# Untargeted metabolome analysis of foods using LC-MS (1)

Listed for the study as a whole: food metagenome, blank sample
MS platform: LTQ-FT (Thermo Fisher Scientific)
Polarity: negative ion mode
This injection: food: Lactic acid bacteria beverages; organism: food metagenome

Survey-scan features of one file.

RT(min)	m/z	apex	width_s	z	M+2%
103.33	470.262	4.7e3	125	-	-
103.33	597.315	4.4e3	226	-	-
103.33	613.807	4.1e3	19	-	-
103.56	613.397	5.1e3	19	1	-
103.70	454.275	5.7e3	28	-	-
103.79	444.246	3.9e3	20	-	-
103.98	690.541	3.8e3	14	-	-
104.03	678.554	1.2e4	170	-	-
104.07	600.343	4.7e3	151	-	-
104.41	311.169	1.0e4	43	-	-
104.45	613.811	3.9e3	26	-	-
104.60	679.548	1.1e4	151	-	-
104.79	613.821	3.6e3	20	-	-
104.88	680.551	4.1e3	143	-	-
104.93	309.174	9.8e3	26	1	-
104.93	519.337	9.7e3	264	-	-
104.93	804.508	8.0e3	86	1	14
104.93	341.109	6.3e3	23	-	-
104.93	495.347	6.0e3	213	-	-
104.93	463.274	4.9e3	199	-	-
104.93	471.274	4.6e3	151	1	-
104.98	1088.799	4.4e3	26	1	30
105.13	699.642	1.2e4	10	-	-
105.13	690.554	9.0e3	24	-	-
105.13	613.827	8.5e3	27	-	-
105.13	789.202	6.2e3	18	-	-
105.13	552.446	5.5e3	13	-	-
105.13	424.959	5.0e3	30	-	-
105.17	846.581	2.6e4	13	1	19
105.17	408.789	2.3e4	16	-	-
105.17	978.479	2.2e4	10	1	18
105.17	771.572	2.1e4	10	1	10
105.17	1103.375	1.9e4	10	1	25
105.17	918.586	1.8e4	10	1	-
105.17	364.799	1.8e4	16	-	-
105.17	1212.444	1.7e4	10	1	39
105.17	1064.518	1.5e4	10	1	-
105.17	843.503	1.3e4	13	-	-
105.17	483.788	1.3e4	10	-	-
105.17	843.104	1.3e4	10	-	-
105.17	552.725	1.3e4	16	1	-
105.17	562.956	1.2e4	10	-	-
105.17	992.511	1.2e4	10	1	32
105.17	632.716	1.2e4	13	1	13
105.17	698.655	1.2e4	13	-	-
105.17	957.443	1.2e4	10	1	-
105.17	624.730	1.2e4	13	1	19
105.17	885.513	1.2e4	10	1	24
105.17	844.586	1.1e4	10	1	-
105.17	614.745	1.1e4	10	-	-
105.17	964.836	1.1e4	10	-	-
105.17	1210.448	1.1e4	10	1	-
105.17	1249.308	1.0e4	10	-	-
105.17	612.650	1.0e4	10	-	-
105.17	750.211	1.0e4	10	-	-
105.17	1124.409	9.9e3	10	-	-
105.17	562.076	9.6e3	10	-	-
105.17	962.255	9.6e3	10	-	-
105.17	517.720	9.5e3	10	-	-
105.17	967.432	9.4e3	10	-	-
105.17	1120.623	9.4e3	10	-	-
105.17	1031.445	9.4e3	10	-	-
105.17	989.434	9.2e3	10	1	29
105.17	1101.380	9.2e3	10	-	-
105.17	519.215	8.8e3	10	1	-
105.17	262.859	8.6e3	21	-	-
105.17	561.199	8.5e3	10	-	-
105.17	677.028	8.4e3	10	-	-
105.17	1124.127	8.4e3	10	-	-
105.17	560.324	8.1e3	10	-	-
105.17	747.094	8.1e3	10	-	-
105.17	1135.366	8.1e3	10	1	-
105.17	516.975	7.9e3	10	-	-
105.17	959.686	7.7e3	10	-	-
105.17	1127.651	7.6e3	10	-	-
105.17	609.648	7.4e3	13	-	-
105.17	778.647	7.4e3	13	1	26
105.17	486.786	7.3e3	16	-	-
105.17	673.226	7.0e3	10	-	-
105.17	976.484	7.0e3	10	1	-
105.17	813.583	6.9e3	10	-	-
105.17	1122.372	6.8e3	10	-	-
105.17	1247.312	6.8e3	6	-	-
105.17	481.136	6.7e3	10	-	-
105.17	610.570	6.7e3	10	-	-
105.17	769.576	6.6e3	10	1	-
105.17	748.649	6.5e3	10	-	-
105.17	1177.376	6.4e3	10	1	-
105.17	918.511	6.4e3	13	-	-
105.17	917.503	6.3e3	10	-	-
105.17	563.838	6.1e3	10	-	-
105.17	586.710	6.1e3	13	-	-
105.17	675.756	6.1e3	10	-	-
105.17	990.516	6.0e3	10	1	-
105.17	1122.414	5.9e3	10	1	-
105.17	613.696	5.8e3	10	-	-
105.17	770.659	5.7e3	10	-	-
105.17	340.855	5.6e3	13	-	-
105.17	1125.886	5.5e3	10	-	-
105.17	1359.379	5.5e3	13	1	-
105.17	394.601	5.4e3	16	-	-
105.17	847.076	5.4e3	13	2	-
105.17	1251.306	5.2e3	10	-	-
105.17	1029.450	5.2e3	10	-	-
105.17	839.170	5.1e3	10	-	-
105.17	674.488	5.0e3	10	-	-
105.17	841.508	5.0e3	9	-	-
105.17	518.466	5.0e3	10	-	-
105.17	407.782	5.0e3	16	-	-
105.17	771.659	4.9e3	13	-	-
105.17	518.840	4.9e3	13	-	-
105.17	292.869	4.8e3	13	-	-
105.17	739.582	4.8e3	10	-	-
105.17	1064.443	4.8e3	10	-	-
105.17	832.547	4.8e3	13	-	-
105.17	883.518	4.8e3	10	-	-
105.17	553.713	4.8e3	13	-	-
105.17	738.575	4.7e3	10	-	-
105.17	218.869	4.7e3	13	-	-
105.17	308.809	4.5e3	21	-	-
105.17	478.799	4.4e3	13	1	-
105.17	483.075	4.4e3	13	-	-
105.17	479.852	4.4e3	10	-	-
105.17	671.968	4.4e3	10	-	-
105.17	924.580	4.3e3	13	-	-
105.17	483.725	4.3e3	10	-	-
105.17	615.798	4.2e3	10	-	-
105.17	482.104	4.0e3	10	-	-
105.17	406.794	4.0e3	16	-	-
105.17	463.717	3.9e3	13	-	-
105.17	1138.446	3.9e3	13	-	-
105.17	845.086	3.8e3	10	2	-
105.17	559.453	3.8e3	10	-	-
105.17	560.761	3.8e3	10	-	-
105.17	1321.237	3.8e3	6	-	-
105.17	931.427	3.7e3	6	-	-
105.17	1356.381	3.6e3	13	-	-
105.17	561.637	3.6e3	10	-	-
105.17	516.233	3.5e3	13	-	-
105.17	1063.431	3.5e3	16	-	-
105.20	625.643	2.3e4	16	1	-
105.20	613.811	1.1e4	6	-	-
105.20	690.537	1.1e4	9	-	-
105.20	789.182	8.6e3	9	-	-
105.20	552.433	7.6e3	13	-	-
105.20	697.573	7.2e3	18	1	-
105.20	658.640	7.0e3	18	-	-
105.20	146.938	6.7e3	16	-	-
105.20	424.951	6.3e3	13	-	-
105.20	628.704	6.2e3	13	-	-
105.20	394.597	5.7e3	6	-	-
105.20	623.648	5.7e3	16	1	-
105.20	352.799	5.1e3	18	-	-
105.20	326.830	5.1e3	21	-	-
105.20	681.577	4.9e3	9	-	-
105.20	1348.938	4.7e3	13	-	-
105.20	460.362	4.5e3	9	-	-
105.20	1354.019	4.3e3	9	-	-
105.20	1343.898	4.2e3	13	-	-
105.20	618.691	4.1e3	16	-	-
105.20	695.577	4.1e3	15	-	-
105.20	472.761	4.1e3	16	-	-
105.20	1104.846	3.8e3	13	-	-
105.20	810.505	3.8e3	9	1	-
105.24	335.862	2.3e4	18	1	107
105.24	479.712	1.6e4	15	1	-
105.29	570.715	5.6e3	21	-	-
105.29	541.712	4.7e3	32	-	-
105.34	609.726	6.4e3	16	-	-
105.34	307.856	5.5e3	26	-	-
105.34	453.787	5.0e3	21	-	-
105.34	599.718	4.7e3	19	-	-
105.34	424.784	3.8e3	24	-	-
105.34	469.782	3.8e3	22	-	-
105.34	463.795	3.5e3	22	-	-
105.38	317.864	8.3e3	22	-	-
105.38	690.525	5.9e3	25	-	-
105.38	613.804	5.5e3	22	-	-
105.38	613.793	3.8e3	16	-	-
105.47	690.502	4.6e3	18	-	-
105.47	613.782	4.2e3	16	-	-
